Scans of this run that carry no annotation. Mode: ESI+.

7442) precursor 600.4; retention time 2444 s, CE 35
m/z & Height \\
585.3 & 211 \\
584.4 & 278 \\
583.3 & 308 \\
582.5 & 272 \\
510.3 & 327 \\
509.3 & 403 \\
508.3 & 289 \\
421.4 & 147 \\
393.3 & 354 \\
392.3 & 284 \\
223.2 & 533 \\
222.1 & 1000 \\
221.1 & 888 \\
204.1 & 162 \\

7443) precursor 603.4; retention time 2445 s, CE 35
m/z & Height \\
585.4 & 802 \\
584.4 & 661 \\
566.4 & 160 \\
511.4 & 328 \\
510.4 & 477 \\
509.4 & 324 \\
429.4 & 170 \\
394.3 & 403 \\
393.3 & 355 \\
392.4 & 232 \\
224.2 & 241 \\
223.2 & 686 \\
222.2 & 1000 \\
221.1 & 562 \\

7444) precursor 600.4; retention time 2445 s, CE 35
m/z & Height \\
583.4 & 702 \\
582.5 & 379 \\
565.5 & 156 \\
509.4 & 457 \\
508.5 & 467 \\
428.3 & 153 \\
420.4 & 169 \\
393.4 & 259 \\
392.3 & 466 \\
391.3 & 152 \\
300.3 & 136 \\
223.2 & 222 \\
222.1 & 938 \\
221.2 & 1000 \\

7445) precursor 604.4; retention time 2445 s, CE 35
m/z & Height \\
586.4 & 917 \\
585.4 & 718 \\
568.4 & 235 \\
512.4 & 404 \\
511.3 & 573 \\
510.3 & 401 \\
430.4 & 266 \\
395.4 & 301 \\
394.3 & 330 \\
393.3 & 292 \\
224.2 & 552 \\
223.2 & 906 \\
222.2 & 1000 \\
221.2 & 369 \\

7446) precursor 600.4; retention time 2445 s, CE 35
m/z & Height \\
582.4 & 501 \\
581.4 & 200 \\
564.5 & 104 \\
508.3 & 468 \\
507.4 & 222 \\
428.4 & 153 \\
427.3 & 94 \\
420.4 & 116 \\
392.3 & 290 \\
391.3 & 286 \\
299.2 & 113 \\
247.2 & 96 \\
222.2 & 348 \\
221.2 & 1000 \\

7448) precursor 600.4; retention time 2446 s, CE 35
m/z & Height \\
585.5 & 238 \\
584.4 & 343 \\
583.4 & 296 \\
582.5 & 237 \\
510.3 & 402 \\
509.3 & 407 \\
508.5 & 351 \\
429.3 & 146 \\
394.3 & 186 \\
393.3 & 287 \\
392.4 & 318 \\
223.2 & 327 \\
222.2 & 1000 \\
221.1 & 853 \\

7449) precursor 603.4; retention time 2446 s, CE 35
m/z & Height \\
585.5 & 829 \\
584.4 & 622 \\
511.4 & 378 \\
510.4 & 572 \\
509.4 & 290 \\
429.4 & 181 \\
422.3 & 162 \\
394.3 & 351 \\
393.3 & 331 \\
300.2 & 164 \\
224.3 & 246 \\
223.2 & 691 \\
222.2 & 1000 \\
221.1 & 506 \\

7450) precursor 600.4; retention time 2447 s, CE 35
m/z & Height \\
583.4 & 685 \\
582.5 & 473 \\
509.4 & 495 \\
508.4 & 584 \\
507.6 & 182 \\
429.4 & 148 \\
428.3 & 184 \\
393.3 & 259 \\
392.3 & 481 \\
391.5 & 164 \\
300.2 & 170 \\
223.1 & 230 \\
222.2 & 926 \\
221.2 & 1000 \\

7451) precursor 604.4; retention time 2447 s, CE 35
m/z & Height \\
586.4 & 881 \\
585.4 & 881 \\
512.3 & 373 \\
511.4 & 598 \\
510.5 & 407 \\
509.6 & 210 \\
430.4 & 182 \\
395.2 & 389 \\
394.3 & 417 \\
393.3 & 291 \\
224.2 & 506 \\
223.2 & 1000 \\
222.1 & 1000 \\
221.1 & 424 \\

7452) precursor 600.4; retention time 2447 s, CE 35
m/z & Height \\
582.4 & 553 \\
581.4 & 199 \\
508.4 & 434 \\
507.4 & 247 \\
428.3 & 148 \\
420.3 & 119 \\
419.4 & 114 \\
392.3 & 305 \\
391.3 & 250 \\
365.3 & 98 \\
247.2 & 102 \\
222.2 & 394 \\
221.1 & 1000 \\
203.1 & 116 \\

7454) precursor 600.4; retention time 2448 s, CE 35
m/z & Height \\
585.5 & 194 \\
584.4 & 385 \\
583.4 & 348 \\
582.4 & 260 \\
510.4 & 255 \\
509.3 & 485 \\
508.4 & 362 \\
429.4 & 169 \\
394.3 & 205 \\
393.3 & 366 \\
392.3 & 389 \\
223.2 & 501 \\
222.2 & 1000 \\
221.2 & 934 \\

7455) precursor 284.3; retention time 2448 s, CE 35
m/z & Height \\
284.4 & 1000 \\
269.2 & 2 \\
268.1 & 24 \\
267.0 & 3 \\
266.2 & 5 \\
256.2 & 3 \\
248.1 & 3 \\
241.9 & 5 \\
224.2 & 3 \\
212.9 & 3 \\
212.1 & 4 \\
150.9 & 4 \\
99.0 & 3 \\
85.0 & 21 \\

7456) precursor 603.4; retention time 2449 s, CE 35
m/z & Height \\
585.4 & 751 \\
584.4 & 537 \\
567.4 & 177 \\
511.4 & 423 \\
510.3 & 548 \\
509.4 & 257 \\
430.4 & 170 \\
394.3 & 408 \\
393.3 & 365 \\
392.4 & 183 \\
224.3 & 225 \\
223.2 & 734 \\
222.2 & 1000 \\
221.1 & 528 \\

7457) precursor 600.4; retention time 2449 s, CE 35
m/z & Height \\
583.4 & 737 \\
582.4 & 523 \\
509.3 & 457 \\
508.4 & 384 \\
507.7 & 235 \\
428.3 & 199 \\
420.4 & 159 \\
393.3 & 214 \\
392.3 & 388 \\
391.4 & 193 \\
300.3 & 158 \\
223.2 & 162 \\
222.2 & 880 \\
221.2 & 1000 \\

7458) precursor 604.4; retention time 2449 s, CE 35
m/z & Height \\
586.5 & 913 \\
585.4 & 911 \\
512.3 & 375 \\
511.3 & 729 \\
510.3 & 360 \\
430.4 & 243 \\
395.3 & 329 \\
394.4 & 517 \\
393.3 & 276 \\
225.2 & 208 \\
224.2 & 554 \\
223.2 & 1000 \\
222.2 & 938 \\
221.2 & 503 \\

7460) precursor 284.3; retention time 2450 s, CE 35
m/z & Height \\
284.4 & 1000 \\
268.3 & 14 \\
267.1 & 74 \\
266.5 & 20 \\
265.1 & 21 \\
255.3 & 6 \\
247.3 & 11 \\
239.1 & 19 \\
225.1 & 11 \\
223.0 & 5 \\
197.2 & 8 \\
187.2 & 5 \\
123.1 & 6 \\
85.0 & 8 \\

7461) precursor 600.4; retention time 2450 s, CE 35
m/z & Height \\
584.3 & 1000 \\
583.4 & 506 \\
510.3 & 554 \\
509.4 & 454 \\
508.6 & 288 \\
429.4 & 204 \\
421.3 & 233 \\
394.2 & 224 \\
393.3 & 505 \\
392.3 & 250 \\
301.2 & 162 \\
223.2 & 585 \\
222.2 & 957 \\
221.2 & 820 \\

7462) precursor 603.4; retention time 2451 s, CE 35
m/z & Height \\
585.4 & 814 \\
584.4 & 652 \\
511.4 & 291 \\
510.3 & 565 \\
509.6 & 423 \\
430.3 & 189 \\
429.3 & 190 \\
394.3 & 320 \\
393.4 & 415 \\
392.3 & 180 \\
224.3 & 183 \\
223.2 & 677 \\
222.1 & 1000 \\
221.2 & 615 \\

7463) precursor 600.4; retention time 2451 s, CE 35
m/z & Height \\
583.5 & 834 \\
582.4 & 337 \\
509.3 & 540 \\
508.4 & 306 \\
507.8 & 236 \\
429.3 & 162 \\
428.3 & 175 \\
393.3 & 294 \\
392.3 & 359 \\
391.3 & 167 \\
300.2 & 152 \\
223.3 & 246 \\
222.2 & 979 \\
221.1 & 1000 \\

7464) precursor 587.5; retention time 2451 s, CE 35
m/z & Height \\
569.4 & 1000 \\
551.5 & 47 \\
531.5 & 54 \\
517.4 & 49 \\
513.4 & 132 \\
503.4 & 96 \\
495.5 & 276 \\
489.4 & 140 \\
477.5 & 140 \\
475.5 & 77 \\
463.4 & 49 \\
335.3 & 49 \\
311.3 & 37 \\
309.3 & 40 \\

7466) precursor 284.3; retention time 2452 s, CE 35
m/z & Height \\
284.4 & 1000 \\
269.1 & 13 \\
268.1 & 17 \\
267.1 & 87 \\
266.2 & 20 \\
265.2 & 39 \\
247.2 & 16 \\
243.1 & 7 \\
239.6 & 12 \\
225.2 & 9 \\
223.1 & 7 \\
207.1 & 7 \\
169.1 & 10 \\
85.0 & 11 \\

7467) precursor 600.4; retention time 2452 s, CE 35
m/z & Height \\
584.4 & 707 \\
583.4 & 701 \\
566.4 & 154 \\
510.4 & 456 \\
509.4 & 633 \\
508.5 & 282 \\
429.4 & 155 \\
421.4 & 223 \\
394.3 & 150 \\
393.4 & 406 \\
392.5 & 378 \\
223.2 & 466 \\
222.2 & 1000 \\
221.2 & 798 \\

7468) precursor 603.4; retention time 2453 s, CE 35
m/z & Height \\
585.4 & 804 \\
584.4 & 696 \\
511.4 & 370 \\
510.4 & 646 \\
509.4 & 351 \\
429.3 & 171 \\
422.3 & 167 \\
394.3 & 358 \\
393.3 & 399 \\
301.2 & 163 \\
224.2 & 278 \\
223.2 & 860 \\
222.1 & 1000 \\
221.1 & 628 \\

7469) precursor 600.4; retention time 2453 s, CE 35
m/z & Height \\
583.4 & 787 \\
582.4 & 363 \\
565.4 & 145 \\
509.4 & 484 \\
508.4 & 390 \\
507.5 & 135 \\
428.3 & 179 \\
420.3 & 140 \\
393.3 & 277 \\
392.3 & 384 \\
391.5 & 224 \\
223.1 & 193 \\
222.2 & 759 \\
221.2 & 1000 \\

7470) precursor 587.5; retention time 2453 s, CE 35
m/z & Height \\
569.5 & 1000 \\
551.4 & 47 \\
531.5 & 57 \\
517.4 & 60 \\
513.5 & 120 \\
503.4 & 95 \\
495.4 & 356 \\
489.5 & 144 \\
477.5 & 105 \\
475.4 & 82 \\
463.3 & 43 \\
337.3 & 42 \\
335.3 & 42 \\
309.3 & 47 \\

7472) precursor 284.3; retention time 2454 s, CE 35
m/z & Height \\
284.4 & 1000 \\
274.1 & 7 \\
268.0 & 24 \\
267.0 & 105 \\
266.2 & 26 \\
265.1 & 53 \\
251.1 & 14 \\
247.2 & 12 \\
243.1 & 8 \\
239.3 & 12 \\
227.2 & 9 \\
185.1 & 8 \\
123.2 & 8 \\
85.1 & 9 \\

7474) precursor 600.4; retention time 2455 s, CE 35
m/z & Height \\
584.4 & 705 \\
583.4 & 603 \\
510.4 & 465 \\
509.4 & 712 \\
508.5 & 250 \\
429.3 & 182 \\
421.4 & 183 \\
394.4 & 181 \\
393.3 & 365 \\
392.5 & 338 \\
300.3 & 155 \\
223.2 & 443 \\
222.3 & 1000 \\
221.2 & 719 \\

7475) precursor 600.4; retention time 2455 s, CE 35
m/z & Height \\
583.4 & 828 \\
582.5 & 455 \\
565.5 & 148 \\
509.4 & 680 \\
508.3 & 595 \\
428.5 & 164 \\
420.4 & 150 \\
393.4 & 206 \\
392.3 & 426 \\
391.4 & 135 \\
300.2 & 126 \\
223.2 & 223 \\
222.2 & 771 \\
221.2 & 1000 \\

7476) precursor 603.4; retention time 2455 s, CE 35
m/z & Height \\
585.4 & 874 \\
584.4 & 806 \\
511.3 & 453 \\
510.4 & 560 \\
509.5 & 455 \\
429.4 & 208 \\
421.4 & 197 \\
394.4 & 340 \\
393.4 & 354 \\
392.3 & 201 \\
224.2 & 297 \\
223.2 & 633 \\
222.2 & 1000 \\
221.3 & 635 \\

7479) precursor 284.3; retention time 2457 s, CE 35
m/z & Height \\
284.4 & 1000 \\
269.2 & 15 \\
268.1 & 71 \\
267.1 & 10 \\
266.2 & 38 \\
256.1 & 9 \\
254.2 & 6 \\
253.2 & 13 \\
252.2 & 7 \\
243.2 & 9 \\
242.1 & 6 \\
199.1 & 6 \\
187.2 & 8 \\
85.0 & 18 \\

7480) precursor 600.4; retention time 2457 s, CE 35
m/z & Height \\
584.4 & 955 \\
583.3 & 572 \\
566.5 & 141 \\
510.3 & 529 \\
509.4 & 568 \\
508.5 & 305 \\
429.4 & 192 \\
421.4 & 181 \\
394.4 & 152 \\
393.4 & 397 \\
392.3 & 318 \\
223.2 & 491 \\
222.2 & 1000 \\
221.1 & 652 \\

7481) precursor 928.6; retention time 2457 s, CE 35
m/z & Height \\
766.4 & 43 \\
749.1 & 31 \\
731.4 & 35 \\
713.5 & 51 \\
587.5 & 1000 \\
569.4 & 135 \\
335.3 & 69 \\

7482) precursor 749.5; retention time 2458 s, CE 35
m/z & Height \\
731.2 & 1000 \\
713.4 & 418 \\
695.4 & 198 \\
677.6 & 78 \\
671.4 & 183 \\
667.7 & 55 \\
629.4 & 94 \\
611.1 & 91 \\
599.1 & 53 \\
589.4 & 68 \\
587.5 & 943 \\
583.5 & 49 \\
569.4 & 74 \\
479.3 & 55 \\

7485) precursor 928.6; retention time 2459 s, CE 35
m/z & Height \\
910.2 & 52 \\
749.3 & 36 \\
587.4 & 1000 \\
569.4 & 175 \\
335.3 & 48 \\

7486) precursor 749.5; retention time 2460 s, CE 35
m/z & Height \\
731.3 & 851 \\
730.6 & 203 \\
713.4 & 292 \\
695.3 & 230 \\
677.4 & 53 \\
671.2 & 86 \\
668.5 & 40 \\
629.2 & 47 \\
608.4 & 50 \\
590.5 & 50 \\
587.4 & 1000 \\
497.2 & 62 \\
479.4 & 41 \\
453.3 & 48 \\

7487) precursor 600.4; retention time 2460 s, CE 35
m/z & Height \\
584.4 & 934 \\
583.4 & 640 \\
566.3 & 148 \\
565.4 & 147 \\
510.4 & 529 \\
509.3 & 677 \\
508.4 & 250 \\
429.3 & 158 \\
394.3 & 259 \\
393.3 & 438 \\
392.3 & 275 \\
223.2 & 547 \\
222.2 & 1000 \\
221.3 & 739 \\

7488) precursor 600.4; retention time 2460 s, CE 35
m/z & Height \\
583.4 & 794 \\
582.6 & 400 \\
565.4 & 169 \\
509.4 & 643 \\
508.4 & 481 \\
507.5 & 192 \\
421.4 & 176 \\
393.4 & 261 \\
392.3 & 372 \\
391.4 & 153 \\
223.2 & 298 \\
222.2 & 811 \\
221.2 & 1000 \\
203.2 & 138 \\

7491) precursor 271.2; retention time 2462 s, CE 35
m/z & Height \\
230.2 & 410 \\
216.3 & 1000 \\
215.2 & 320 \\
202.2 & 565 \\
201.1 & 228 \\
190.2 & 201 \\
188.2 & 264 \\
176.2 & 619 \\
175.1 & 412 \\
164.2 & 229 \\
162.1 & 350 \\
110.0 & 214 \\
109.1 & 322 \\
95.1 & 207 \\

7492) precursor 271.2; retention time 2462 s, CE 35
m/z & Height \\
245.1 & 226 \\
231.2 & 371 \\
217.2 & 1000 \\
216.2 & 562 \\
203.3 & 605 \\
202.2 & 458 \\
177.2 & 494 \\
176.2 & 627 \\
175.2 & 276 \\
163.2 & 339 \\
162.2 & 398 \\
150.2 & 241 \\
110.1 & 301 \\
109.1 & 273 \\

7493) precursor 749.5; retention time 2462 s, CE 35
m/z & Height \\
731.4 & 557 \\
730.8 & 400 \\
713.7 & 134 \\
713.0 & 106 \\
695.4 & 160 \\
677.5 & 55 \\
671.4 & 94 \\
653.5 & 59 \\
629.4 & 112 \\
607.3 & 59 \\
589.3 & 61 \\
587.5 & 1000 \\
405.3 & 59 \\
309.1 & 78 \\

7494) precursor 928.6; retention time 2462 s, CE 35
m/z & Height \\
910.5 & 68 \\
765.1 & 52 \\
731.0 & 87 \\
694.2 & 34 \\
587.4 & 1000 \\
569.5 & 255 \\
461.4 & 33 \\
337.4 & 38 \\
335.3 & 47 \\

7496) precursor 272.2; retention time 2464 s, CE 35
m/z & Height \\
230.3 & 429 \\
217.2 & 495 \\
216.2 & 1000 \\
215.2 & 799 \\
202.2 & 633 \\
201.1 & 497 \\
177.2 & 445 \\
176.2 & 859 \\
175.1 & 833 \\
163.1 & 496 \\
162.1 & 449 \\
161.2 & 499 \\
121.1 & 441 \\
109.1 & 772 \\

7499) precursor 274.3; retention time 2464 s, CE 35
m/z & Height \\
232.2 & 411 \\
218.3 & 1000 \\
217.2 & 884 \\
204.2 & 536 \\
203.2 & 568 \\
178.2 & 486 \\
177.2 & 766 \\
176.2 & 451 \\
164.2 & 400 \\
163.2 & 435 \\
162.1 & 316 \\
122.2 & 310 \\
110.1 & 395 \\
109.1 & 321 \\

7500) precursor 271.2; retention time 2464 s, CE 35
m/z & Height \\
229.1 & 318 \\
215.2 & 1000 \\
201.2 & 556 \\
189.2 & 238 \\
187.2 & 244 \\
175.1 & 756 \\
163.1 & 248 \\
161.1 & 449 \\
149.2 & 241 \\
147.1 & 201 \\
121.1 & 235 \\
119.1 & 205 \\
109.1 & 401 \\
95.1 & 229 \\

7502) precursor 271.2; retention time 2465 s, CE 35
m/z & Height \\
230.2 & 424 \\
217.3 & 530 \\
216.1 & 1000 \\
215.2 & 832 \\
202.2 & 611 \\
201.1 & 399 \\
177.2 & 437 \\
176.2 & 790 \\
175.2 & 903 \\
162.2 & 400 \\
161.2 & 516 \\
110.1 & 372 \\
109.1 & 831 \\
95.1 & 362 \\

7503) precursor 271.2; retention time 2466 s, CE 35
m/z & Height \\
245.3 & 235 \\
231.3 & 375 \\
217.2 & 1000 \\
216.2 & 642 \\
203.3 & 452 \\
202.1 & 468 \\
188.2 & 227 \\
177.2 & 542 \\
176.2 & 572 \\
164.2 & 222 \\
163.2 & 282 \\
162.2 & 379 \\
110.1 & 338 \\
109.1 & 248 \\

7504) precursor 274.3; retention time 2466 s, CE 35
m/z & Height \\
246.2 & 312 \\
232.3 & 440 \\
218.2 & 1000 \\
217.2 & 775 \\
204.3 & 564 \\
203.2 & 675 \\
189.3 & 311 \\
178.2 & 606 \\
177.1 & 778 \\
176.2 & 450 \\
164.1 & 400 \\
163.2 & 374 \\
162.2 & 427 \\
110.0 & 419 \\

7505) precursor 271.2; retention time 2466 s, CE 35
m/z & Height \\
229.3 & 365 \\
215.1 & 1000 \\
201.2 & 625 \\
189.2 & 247 \\
187.2 & 303 \\
175.2 & 834 \\
163.2 & 273 \\
161.1 & 431 \\
149.2 & 252 \\
135.2 & 264 \\
121.2 & 238 \\
119.1 & 214 \\
109.0 & 465 \\
95.1 & 219 \\

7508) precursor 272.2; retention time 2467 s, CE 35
m/z & Height \\
217.3 & 564 \\
216.1 & 1000 \\
215.2 & 673 \\
202.2 & 736 \\
201.1 & 481 \\
177.1 & 457 \\
176.2 & 792 \\
175.2 & 934 \\
162.1 & 476 \\
161.2 & 526 \\
149.2 & 421 \\
121.1 & 408 \\
110.2 & 426 \\
109.0 & 836 \\

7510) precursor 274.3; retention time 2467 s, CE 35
m/z & Height \\
232.2 & 466 \\
231.1 & 397 \\
218.2 & 1000 \\
217.2 & 926 \\
204.2 & 556 \\
203.2 & 547 \\
190.1 & 316 \\
178.1 & 485 \\
177.1 & 728 \\
176.2 & 497 \\
164.2 & 340 \\
163.2 & 403 \\
162.1 & 333 \\
110.1 & 389 \\

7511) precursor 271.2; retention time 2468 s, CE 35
m/z & Height \\
229.3 & 361 \\
215.2 & 1000 \\
201.2 & 630 \\
187.2 & 235 \\
175.1 & 795 \\
163.2 & 254 \\
161.2 & 450 \\
149.2 & 230 \\
147.1 & 200 \\
135.2 & 214 \\
121.0 & 244 \\
119.1 & 201 \\
109.0 & 429 \\
95.0 & 229 \\

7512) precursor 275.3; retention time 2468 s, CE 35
m/z & Height \\
233.3 & 505 \\
219.2 & 964 \\
218.2 & 1000 \\
217.2 & 365 \\
205.1 & 421 \\
204.2 & 596 \\
203.2 & 365 \\
179.2 & 429 \\
178.2 & 870 \\
177.2 & 663 \\
164.1 & 486 \\
163.2 & 427 \\
111.1 & 368 \\
110.1 & 386 \\

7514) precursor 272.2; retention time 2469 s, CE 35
m/z & Height \\
230.2 & 431 \\
217.2 & 565 \\
216.2 & 992 \\
215.3 & 905 \\
202.2 & 688 \\
201.1 & 583 \\
177.2 & 456 \\
176.2 & 835 \\
175.1 & 970 \\
163.2 & 497 \\
162.1 & 508 \\
161.2 & 575 \\
109.1 & 1000 \\
95.0 & 502 \\

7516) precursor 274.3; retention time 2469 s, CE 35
m/z & Height \\
232.3 & 421 \\
218.3 & 1000 \\
217.2 & 913 \\
204.2 & 509 \\
203.2 & 607 \\
178.2 & 492 \\
177.2 & 741 \\
176.2 & 435 \\
164.2 & 284 \\
163.1 & 426 \\
162.1 & 272 \\
150.1 & 271 \\
111.1 & 277 \\
110.1 & 424 \\

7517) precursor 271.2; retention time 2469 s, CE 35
m/z & Height \\
229.1 & 376 \\
215.3 & 1000 \\
201.1 & 531 \\
187.2 & 256 \\
175.1 & 777 \\
163.1 & 253 \\
161.2 & 428 \\
149.2 & 259 \\
147.2 & 192 \\
135.1 & 231 \\
121.1 & 233 \\
119.1 & 220 \\
109.1 & 358 \\
95.0 & 196 \\

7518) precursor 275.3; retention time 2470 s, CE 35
m/z & Height \\
233.2 & 367 \\
219.3 & 739 \\
218.2 & 1000 \\
205.2 & 441 \\
204.2 & 633 \\
203.2 & 350 \\
178.2 & 706 \\
177.2 & 607 \\
165.1 & 341 \\
164.1 & 450 \\
163.2 & 363 \\
151.1 & 345 \\
111.1 & 430 \\
110.1 & 374 \\

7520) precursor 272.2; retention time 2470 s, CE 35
m/z & Height \\
217.3 & 505 \\
216.2 & 1000 \\
215.2 & 792 \\
202.2 & 619 \\
201.2 & 568 \\
177.2 & 458 \\
176.2 & 938 \\
175.2 & 804 \\
163.2 & 448 \\
162.1 & 435 \\
161.2 & 529 \\
110.1 & 470 \\
109.0 & 758 \\
95.0 & 483 \\

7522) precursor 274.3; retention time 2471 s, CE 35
m/z & Height \\
232.3 & 387 \\
218.3 & 1000 \\
217.3 & 959 \\
204.3 & 510 \\
203.2 & 649 \\
190.1 & 367 \\
178.2 & 533 \\
177.2 & 817 \\
176.3 & 546 \\
164.2 & 418 \\
163.2 & 350 \\
162.1 & 427 \\
149.1 & 314 \\
110.1 & 454 \\

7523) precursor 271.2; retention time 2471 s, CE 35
m/z & Height \\
229.2 & 304 \\
215.2 & 1000 \\
201.2 & 595 \\
187.1 & 278 \\
175.2 & 682 \\
163.2 & 230 \\
161.1 & 447 \\
149.2 & 264 \\
147.2 & 202 \\
135.1 & 218 \\
121.1 & 227 \\
119.1 & 219 \\
109.1 & 376 \\
95.1 & 197 \\

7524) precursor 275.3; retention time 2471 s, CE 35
m/z & Height \\
233.2 & 312 \\
219.2 & 846 \\
218.2 & 1000 \\
217.2 & 357 \\
205.2 & 359 \\
204.2 & 699 \\
203.3 & 345 \\
179.2 & 369 \\
178.2 & 605 \\
177.2 & 661 \\
165.2 & 359 \\
164.2 & 437 \\
163.1 & 428 \\
110.1 & 343 \\

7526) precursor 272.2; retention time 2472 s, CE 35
m/z & Height \\
230.2 & 353 \\
217.2 & 463 \\
216.2 & 1000 \\
215.2 & 579 \\
202.2 & 536 \\
201.2 & 510 \\
177.2 & 414 \\
176.2 & 812 \\
175.1 & 724 \\
162.1 & 445 \\
161.2 & 427 \\
121.1 & 367 \\
110.1 & 337 \\
109.1 & 771 \\

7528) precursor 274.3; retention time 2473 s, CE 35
m/z & Height \\
232.3 & 474 \\
218.3 & 1000 \\
217.2 & 868 \\
204.2 & 542 \\
203.2 & 620 \\
178.2 & 541 \\
177.2 & 792 \\
176.1 & 506 \\
164.2 & 350 \\
163.1 & 447 \\
162.2 & 385 \\
122.1 & 284 \\
111.0 & 287 \\
110.1 & 410 \\

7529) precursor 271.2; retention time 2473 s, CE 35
m/z & Height \\
229.2 & 376 \\
215.2 & 1000 \\
201.2 & 565 \\
189.2 & 216 \\
187.2 & 281 \\
175.1 & 770 \\
163.2 & 260 \\
161.1 & 508 \\
149.2 & 266 \\
147.1 & 231 \\
135.1 & 239 \\
121.2 & 251 \\
109.1 & 425 \\
95.1 & 214 \\

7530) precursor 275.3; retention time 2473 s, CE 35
m/z & Height \\
233.3 & 373 \\
232.2 & 370 \\
219.2 & 778 \\
218.3 & 1000 \\
217.2 & 368 \\
205.2 & 385 \\
204.2 & 651 \\
179.2 & 482 \\
178.2 & 769 \\
177.2 & 644 \\
176.2 & 329 \\
164.2 & 495 \\
163.2 & 428 \\
150.3 & 329 \\

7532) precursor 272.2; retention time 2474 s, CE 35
m/z & Height \\
217.2 & 655 \\
216.1 & 1000 \\
215.2 & 964 \\
202.2 & 676 \\
201.3 & 682 \\
189.2 & 474 \\
177.2 & 548 \\
176.2 & 987 \\
175.1 & 917 \\
163.2 & 461 \\
162.1 & 555 \\
161.2 & 616 \\
110.1 & 455 \\
109.1 & 933 \\

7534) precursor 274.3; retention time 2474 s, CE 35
m/z & Height \\
232.3 & 400 \\
231.2 & 290 \\
218.2 & 1000 \\
217.2 & 852 \\
204.2 & 496 \\
203.2 & 530 \\
189.2 & 309 \\
178.2 & 491 \\
177.2 & 772 \\
176.1 & 450 \\
164.2 & 379 \\
163.1 & 409 \\
162.2 & 355 \\
110.1 & 371 \\

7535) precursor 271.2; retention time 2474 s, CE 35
m/z & Height \\
229.4 & 336 \\
215.2 & 1000 \\
201.2 & 621 \\
187.3 & 266 \\
175.2 & 720 \\
163.2 & 232 \\
161.1 & 470 \\
149.1 & 229 \\
147.1 & 232 \\
135.1 & 256 \\
121.2 & 207 \\
119.1 & 242 \\
109.1 & 441 \\
95.0 & 248 \\

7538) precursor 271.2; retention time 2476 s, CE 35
m/z & Height \\
217.3 & 616 \\
216.3 & 1000 \\
215.1 & 870 \\
202.2 & 641 \\
201.2 & 469 \\
177.2 & 458 \\
176.1 & 783 \\
175.1 & 757 \\
163.2 & 454 \\
162.2 & 536 \\
161.1 & 533 \\
121.1 & 394 \\
109.1 & 993 \\
95.1 & 418 \\

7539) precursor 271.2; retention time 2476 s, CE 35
m/z & Height \\
231.3 & 480 \\
217.2 & 1000 \\
216.2 & 751 \\
203.2 & 622 \\
202.2 & 482 \\
189.2 & 278 \\
177.2 & 645 \\
176.2 & 682 \\
175.2 & 285 \\
164.2 & 276 \\
163.2 & 348 \\
162.2 & 477 \\
110.1 & 421 \\
109.1 & 327 \\

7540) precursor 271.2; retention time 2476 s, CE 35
m/z & Height \\
229.2 & 381 \\
215.2 & 1000 \\
201.2 & 683 \\
189.2 & 268 \\
187.1 & 272 \\
175.1 & 921 \\
163.2 & 262 \\
161.1 & 471 \\
149.1 & 303 \\
135.1 & 240 \\
121.1 & 236 \\
119.1 & 217 \\
109.1 & 429 \\
95.0 & 209 \\

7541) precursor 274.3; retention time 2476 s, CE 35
m/z & Height \\
232.3 & 403 \\
231.2 & 286 \\
218.3 & 1000 \\
217.2 & 819 \\
204.2 & 455 \\
203.2 & 486 \\
189.2 & 298 \\
178.2 & 519 \\
177.2 & 642 \\
176.2 & 475 \\
164.2 & 336 \\
163.2 & 454 \\
162.1 & 279 \\
110.1 & 420 \\

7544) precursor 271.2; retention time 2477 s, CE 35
m/z & Height \\
217.3 & 433 \\
216.2 & 1000 \\
215.2 & 653 \\
202.2 & 591 \\
201.2 & 544 \\
187.2 & 337 \\
177.2 & 401 \\
176.1 & 664 \\
175.0 & 864 \\
162.2 & 362 \\
161.1 & 418 \\
110.1 & 332 \\
109.1 & 627 \\
95.1 & 318 \\

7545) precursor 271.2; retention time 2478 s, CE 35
m/z & Height \\
245.1 & 281 \\
231.3 & 393 \\
217.2 & 1000 \\
216.2 & 631 \\
203.3 & 522 \\
202.3 & 413 \\
189.2 & 270 \\
177.2 & 570 \\
176.2 & 641 \\
164.2 & 239 \\
163.2 & 338 \\
162.2 & 374 \\
110.1 & 378 \\
109.1 & 259 \\

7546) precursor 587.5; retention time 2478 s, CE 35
m/z & Height \\
569.4 & 1000 \\
551.5 & 41 \\
531.4 & 50 \\
517.3 & 60 \\
513.4 & 118 \\
503.4 & 92 \\
495.4 & 317 \\
489.4 & 106 \\
477.4 & 135 \\
475.4 & 93 \\
463.3 & 38 \\
461.4 & 43 \\
397.4 & 41 \\
309.3 & 41 \\

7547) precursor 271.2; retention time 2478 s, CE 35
m/z & Height \\
229.2 & 339 \\
215.2 & 1000 \\
201.2 & 560 \\
189.2 & 231 \\
187.1 & 327 \\
175.1 & 780 \\
163.2 & 266 \\
161.1 & 419 \\
149.1 & 233 \\
147.2 & 227 \\
135.1 & 231 \\
121.2 & 230 \\
109.1 & 365 \\
95.0 & 255 \\

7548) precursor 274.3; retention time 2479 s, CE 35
m/z & Height \\
232.3 & 447 \\
231.2 & 331 \\
218.2 & 978 \\
217.3 & 1000 \\
204.2 & 606 \\
203.2 & 670 \\
178.2 & 462 \\
177.1 & 847 \\
176.2 & 515 \\
164.2 & 364 \\
163.2 & 508 \\
162.2 & 413 \\
150.1 & 323 \\
110.1 & 361 \\

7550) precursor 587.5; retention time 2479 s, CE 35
m/z & Height \\
570.5 & 301 \\
569.4 & 1000 \\
568.8 & 91 \\
531.4 & 70 \\
517.4 & 50 \\
513.4 & 105 \\
503.4 & 86 \\
496.4 & 92 \\
495.4 & 309 \\
489.4 & 94 \\
477.4 & 101 \\
475.4 & 93 \\
461.3 & 52 \\
335.4 & 51 \\

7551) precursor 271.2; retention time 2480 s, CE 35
m/z & Height \\
244.1 & 228 \\
230.3 & 319 \\
216.2 & 1000 \\
215.2 & 314 \\
202.2 & 498 \\
201.3 & 219 \\
188.2 & 258 \\
176.2 & 565 \\
175.2 & 352 \\
163.3 & 181 \\
162.1 & 308 \\
161.2 & 240 \\
110.1 & 195 \\
109.1 & 306 \\

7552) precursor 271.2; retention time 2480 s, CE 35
m/z & Height \\
231.3 & 325 \\
217.3 & 1000 \\
216.3 & 630 \\
203.2 & 500 \\
202.2 & 434 \\
189.2 & 280 \\
177.2 & 469 \\
176.2 & 647 \\
164.3 & 269 \\
163.1 & 329 \\
162.2 & 314 \\
148.2 & 225 \\
110.1 & 316 \\
109.1 & 315 \\

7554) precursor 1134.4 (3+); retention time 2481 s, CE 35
m/z & Height \\
1800.4 & 424 \\
1085.9 & 664 \\
1029.4 & 533 \\
1028.4 & 438 \\
993.6 & 457 \\
992.6 & 421 \\
936.6 & 451 \\
935.3 & 409 \\
829.8 & 466 \\
802.3 & 416 \\
801.4 & 557 \\
800.7 & 1000 \\
799.9 & 936 \\
756.4 & 460 \\

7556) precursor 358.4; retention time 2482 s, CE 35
m/z & Height \\
358.5 & 97 \\
341.4 & 271 \\
340.4 & 1000 \\
314.4 & 72 \\
106.0 & 39 \\

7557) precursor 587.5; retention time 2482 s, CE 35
m/z & Height \\
569.4 & 1000 \\
551.5 & 45 \\
531.6 & 49 \\
517.4 & 50 \\
513.5 & 147 \\
503.4 & 89 \\
495.6 & 287 \\
489.4 & 117 \\
477.4 & 124 \\
475.4 & 90 \\
463.4 & 43 \\
461.3 & 39 \\
337.4 & 42 \\
335.3 & 43 \\

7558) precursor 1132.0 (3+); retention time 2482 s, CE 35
m/z & Height \\
1798.5 & 266 \\
1741.5 & 265 \\
1084.7 & 429 \\
1028.3 & 406 \\
1027.3 & 283 \\
992.9 & 277 \\
992.0 & 397 \\
935.8 & 274 \\
830.0 & 422 \\
828.9 & 422 \\
802.2 & 321 \\
801.2 & 602 \\
800.3 & 1000 \\
799.3 & 359 \\

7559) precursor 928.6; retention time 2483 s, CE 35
m/z & Height \\
766.3 & 37 \\
765.4 & 32 \\
731.2 & 90 \\
587.4 & 1000 \\
569.4 & 173 \\
446.2 & 30 \\
337.3 & 39 \\
335.3 & 40 \\

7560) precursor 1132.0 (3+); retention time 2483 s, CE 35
m/z & Height \\
1085.9 & 388 \\
1084.9 & 503 \\
1029.2 & 565 \\
992.5 & 458 \\
936.4 & 492 \\
830.8 & 451 \\
829.8 & 563 \\
828.8 & 468 \\
802.7 & 457 \\
802.0 & 506 \\
801.2 & 923 \\
800.5 & 583 \\
799.7 & 1000 \\
757.2 & 389 \\

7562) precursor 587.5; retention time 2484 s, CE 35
m/z & Height \\
570.4 & 245 \\
569.4 & 1000 \\
531.3 & 56 \\
517.5 & 40 \\
513.4 & 135 \\
503.4 & 92 \\
496.4 & 102 \\
495.5 & 248 \\
494.9 & 59 \\
489.4 & 113 \\
477.4 & 120 \\
475.5 & 92 \\
337.4 & 44 \\
335.3 & 47 \\

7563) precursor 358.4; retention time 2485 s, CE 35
m/z & Height \\
358.5 & 42 \\
341.4 & 51 \\
340.5 & 1000 \\
314.4 & 62 \\
106.0 & 36 \\

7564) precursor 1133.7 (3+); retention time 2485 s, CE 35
m/z & Height \\
1085.7 & 495 \\
1084.7 & 317 \\
1083.9 & 336 \\
1027.8 & 347 \\
992.5 & 433 \\
991.2 & 335 \\
935.2 & 435 \\
829.3 & 494 \\
828.1 & 400 \\
801.4 & 788 \\
800.3 & 1000 \\
799.3 & 558 \\
757.1 & 485 \\
756.2 & 510 \\

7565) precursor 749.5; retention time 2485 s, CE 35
m/z & Height \\
732.5 & 39 \\
731.4 & 808 \\
730.5 & 134 \\
713.5 & 228 \\
705.1 & 54 \\
695.3 & 127 \\
671.4 & 117 \\
653.5 & 43 \\
599.7 & 49 \\
589.3 & 50 \\
587.5 & 1000 \\
586.4 & 72 \\
407.4 & 44 \\
375.4 & 48 \\

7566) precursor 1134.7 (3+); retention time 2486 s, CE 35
m/z & Height \\
1086.0 & 453 \\
1029.5 & 385 \\
1028.0 & 436 \\
993.8 & 399 \\
992.9 & 499 \\
937.0 & 393 \\
936.0 & 431 \\
830.8 & 389 \\
829.8 & 712 \\
828.8 & 402 \\
802.3 & 496 \\
801.5 & 516 \\
800.9 & 1000 \\
799.9 & 793 \\

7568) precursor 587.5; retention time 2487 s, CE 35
m/z & Height \\
570.6 & 248 \\
569.4 & 1000 \\
551.4 & 51 \\
531.5 & 49 \\
514.4 & 49 \\
513.4 & 110 \\
503.4 & 61 \\
496.5 & 77 \\
495.5 & 270 \\
489.4 & 108 \\
477.5 & 123 \\
475.3 & 110 \\
337.3 & 54 \\
335.4 & 50 \\

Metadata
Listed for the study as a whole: Physcomitrium patens, blank sample
MS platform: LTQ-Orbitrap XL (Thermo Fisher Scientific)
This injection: treatment: 14C treatment; organism: Physcomitrium patens; tissue: gametophore; strain: Gransden
Title: Physcomitrella patens metabolite analysis using stable isotopes
Repository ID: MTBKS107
